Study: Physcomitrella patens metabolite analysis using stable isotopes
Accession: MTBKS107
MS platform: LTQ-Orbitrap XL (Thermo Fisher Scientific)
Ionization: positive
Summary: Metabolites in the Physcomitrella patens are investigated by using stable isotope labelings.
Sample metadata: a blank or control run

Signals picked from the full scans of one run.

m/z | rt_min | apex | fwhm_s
280.995 | 5.68 | 1.4e4 | 12
297.040 | 5.68 | 1.0e4 | 12
151.039 | 5.68 | 9.6e3 | 12
322.022 | 5.68 | 7.5e3 | 9
181.071 | 5.68 | 6.9e3 | 9
187.060 | 5.68 | 5.9e3 | 38
176.924 | 5.68 | 5.0e3 | 21
146.063 | 5.68 | 3.2e3 | 102
264.132 | 5.68 | 3.1e3 | 58
138.055 | 5.72 | 9.0e3 | 43
222.097 | 5.72 | 4.0e3 | 31
278.986 | 5.72 | 3.1e3 | 16
205.071 | 5.75 | 2.5e4 | 33
245.993 | 5.75 | 4.8e3 | 12
219.086 | 5.75 | 3.5e3 | 14
110.522 | 5.79 | 4.8e3 | 34
197.645 | 5.79 | 4.0e3 | 12
253.091 | 5.79 | 3.8e3 | 31
232.971 | 5.79 | 3.8e3 | 12
222.951 | 5.83 | 1.6e4 | 12
131.930 | 5.83 | 1.4e4 | 10
174.953 | 5.83 | 1.3e4 | 10
252.108 | 5.83 | 1.3e4 | 10
134.081 | 5.87 | 1.3e4 | 10
102.055 | 5.87 | 5.5e3 | 27
143.070 | 5.87 | 3.4e3 | 51
223.081 | 5.87 | 3.4e3 | 48
270.967 | 5.91 | 1.6e4 | 10
159.527 | 5.91 | 1.2e4 | 21
112.018 | 5.91 | 7.8e3 | 29
311.993 | 5.91 | 7.0e3 | 10
265.023 | 5.91 | 6.1e3 | 20
201.112 | 5.91 | 3.2e3 | 53
579.100 | 5.91 | 3.0e3 | 27
160.025 | 5.95 | 2.7e4 | 15
200.044 | 5.95 | 2.0e4 | 17
415.049 | 5.95 | 1.9e4 | 15
130.526 | 5.95 | 1.6e4 | 20
405.098 | 5.95 | 1.5e4 | 15
372.017 | 5.95 | 1.5e4 | 17
277.992 | 5.95 | 1.4e4 | 17
418.041 | 5.95 | 1.3e4 | 12
343.123 | 5.95 | 1.2e4 | 20
451.030 | 5.95 | 1.1e4 | 12
412.050 | 5.95 | 1.1e4 | 15
243.966 | 5.95 | 7.9e3 | 12
271.040 | 5.95 | 7.5e3 | 17
158.027 | 5.95 | 7.5e3 | 17
147.517 | 5.95 | 7.4e3 | 24
420.939 | 5.95 | 5.8e3 | 20
261.037 | 5.95 | 5.6e3 | 22
197.639 | 5.95 | 4.2e3 | 25
276.017 | 5.95 | 4.1e3 | 17
383.116 | 5.95 | 3.9e3 | 15
332.967 | 5.95 | 3.1e3 | 17
151.039 | 5.99 | 2.6e4 | 20
297.040 | 5.99 | 2.1e4 | 15
388.094 | 5.99 | 2.0e4 | 10
225.035 | 5.99 | 1.2e4 | 20
290.076 | 5.99 | 1.1e4 | 12
298.564 | 5.99 | 1.1e4 | 12
846.309 | 5.99 | 1.0e4 | 10
143.050 | 5.99 | 9.6e3 | 20
219.538 | 5.99 | 9.2e3 | 12
343.064 | 5.99 | 9.0e3 | 15
208.532 | 5.99 | 8.1e3 | 15
179.538 | 5.99 | 7.2e3 | 15
192.055 | 5.99 | 7.0e3 | 15
667.229 | 5.99 | 6.8e3 | 10
323.978 | 5.99 | 5.9e3 | 17
258.006 | 5.99 | 5.6e3 | 12
243.045 | 5.99 | 5.2e3 | 20
266.062 | 5.99 | 5.0e3 | 17
197.640 | 5.99 | 4.5e3 | 94
282.087 | 5.99 | 4.4e3 | 12
207.033 | 5.99 | 4.4e3 | 15
281.992 | 5.99 | 4.3e3 | 15
309.129 | 5.99 | 3.8e3 | 10
210.028 | 5.99 | 3.5e3 | 12
229.045 | 5.99 | 3.4e3 | 10
249.045 | 5.99 | 3.0e3 | 15
445.086 | 5.99 | 2.9e3 | 12
594.109 | 6.04 | 9.9e3 | 15
289.057 | 6.04 | 7.5e3 | 12
430.040 | 6.04 | 7.1e3 | 12
301.017 | 6.04 | 3.6e3 | 17
279.126 | 6.04 | 3.2e3 | 88
127.039 | 6.08 | 3.0e4 | 20
203.053 | 6.08 | 2.2e4 | 17
199.025 | 6.08 | 1.6e4 | 17
129.507 | 6.08 | 1.2e4 | 20
139.531 | 6.08 | 9.4e3 | 20
324.014 | 6.08 | 8.8e3 | 12
417.160 | 6.08 | 8.7e3 | 10
434.187 | 6.08 | 7.9e3 | 10
150.521 | 6.08 | 7.8e3 | 17
161.023 | 6.08 | 6.7e3 | 20
226.128 | 6.08 | 6.0e3 | 10
141.015 | 6.08 | 4.9e3 | 17
179.055 | 6.08 | 4.6e3 | 12
219.027 | 6.08 | 4.4e3 | 12
275.993 | 6.08 | 4.3e3 | 15
289.092 | 6.08 | 3.9e3 | 12
321.998 | 6.08 | 3.3e3 | 12
196.154 | 6.08 | 3.2e3 | 20
227.544 | 6.08 | 3.2e3 | 20
227.011 | 6.08 | 3.0e3 | 10
214.092 | 6.08 | 2.9e3 | 10
361.078 | 6.12 | 2.6e4 | 12
261.977 | 6.12 | 2.2e4 | 15
279.048 | 6.12 | 8.9e3 | 17
233.023 | 6.12 | 5.3e3 | 10
322.022 | 6.12 | 3.8e3 | 12
329.970 | 6.12 | 3.6e3 | 12
400.030 | 6.12 | 3.1e3 | 15
720.141 | 6.16 | 1.2e4 | 10
146.081 | 6.16 | 3.5e3 | 15
177.062 | 6.20 | 1.4e4 | 7
578.936 | 6.20 | 4.2e3 | 15
129.066 | 6.24 | 2.5e4 | 10
112.018 | 6.28 | 2.5e4 | 12
186.981 | 6.28 | 1.2e4 | 15
206.022 | 6.28 | 7.2e3 | 222
199.975 | 6.28 | 6.3e3 | 12
232.988 | 6.28 | 6.3e3 | 17
176.930 | 6.28 | 6.1e3 | 22
100.510 | 6.28 | 4.7e3 | 12
181.988 | 6.28 | 4.7e3 | 31
578.904 | 6.28 | 4.2e3 | 12
210.964 | 6.28 | 4.1e3 | 17
252.011 | 6.28 | 3.7e3 | 15
130.966 | 6.28 | 3.5e3 | 19
158.964 | 6.28 | 3.3e3 | 12
578.981 | 6.28 | 3.1e3 | 17
232.984 | 6.32 | 1.2e4 | 22
232.976 | 6.32 | 1.0e4 | 12
186.953 | 6.32 | 6.1e3 | 12
186.959 | 6.32 | 6.0e3 | 10
186.961 | 6.32 | 3.9e3 | 72
116.071 | 6.41 | 2.1e4 | 9
160.097 | 6.41 | 8.2e3 | 17
388.181 | 6.45 | 2.8e4 | 12
709.198 | 6.45 | 2.7e4 | 9
361.134 | 6.45 | 2.3e4 | 9
547.145 | 6.45 | 2.2e4 | 9
221.536 | 6.45 | 1.7e4 | 12
381.079 | 6.45 | 1.6e4 | 12
558.088 | 6.45 | 1.5e4 | 9
459.111 | 6.45 | 1.4e4 | 9
280.051 | 6.45 | 1.1e4 | 9
241.052 | 6.45 | 9.8e3 | 12
486.031 | 6.45 | 8.8e3 | 12
479.117 | 6.45 | 8.7e3 | 12
438.046 | 6.45 | 8.7e3 | 9
191.039 | 6.45 | 8.4e3 | 12
228.544 | 6.45 | 6.8e3 | 9
492.023 | 6.45 | 6.5e3 | 12
405.098 | 6.45 | 5.5e3 | 9
288.057 | 6.45 | 5.2e3 | 12
109.028 | 6.45 | 3.7e3 | 39
218.541 | 6.48 | 2.9e4 | 12
387.088 | 6.48 | 2.7e4 | 12
1080.267 | 6.48 | 2.3e4 | 9
275.993 | 6.48 | 2.3e4 | 12
576.099 | 6.48 | 2.1e4 | 12
580.094 | 6.48 | 1.9e4 | 12
394.040 | 6.48 | 1.7e4 | 12
277.092 | 6.48 | 1.5e4 | 9
707.222 | 6.48 | 1.5e4 | 9
534.070 | 6.48 | 1.1e4 | 12
360.134 | 6.48 | 1.1e4 | 9
276.017 | 6.48 | 9.5e3 | 14
242.049 | 6.48 | 8.9e3 | 9
551.140 | 6.48 | 8.2e3 | 9
360.168 | 6.48 | 8.1e3 | 9
200.044 | 6.48 | 8.0e3 | 12
360.173 | 6.48 | 7.6e3 | 9
441.101 | 6.48 | 6.4e3 | 12
441.053 | 6.48 | 5.5e3 | 9
578.826 | 6.48 | 4.5e3 | 24
216.979 | 6.48 | 4.0e3 | 12
578.805 | 6.48 | 3.8e3 | 17
183.050 | 6.48 | 3.2e3 | 9
775.135 | 6.48 | 2.9e3 | 9
360.159 | 6.52 | 1.4e4 | 14
205.118 | 6.52 | 8.4e3 | 10
427.076 | 6.52 | 5.6e3 | 12
110.522 | 6.52 | 3.7e3 | 19
182.989 | 6.56 | 4.4e3 | 15
433.020 | 6.56 | 3.8e3 | 17
112.018 | 6.60 | 8.4e3 | 17
252.048 | 6.60 | 4.3e3 | 99
292.995 | 6.68 | 1.2e4 | 10
165.025 | 6.68 | 9.6e3 | 10
291.988 | 6.68 | 7.5e3 | 10
334.022 | 6.68 | 6.2e3 | 10
242.087 | 6.68 | 3.5e3 | 19
176.929 | 6.77 | 4.2e3 | 24
210.964 | 6.77 | 3.1e3 | 22
118.943 | 6.81 | 2.6e4 | 29
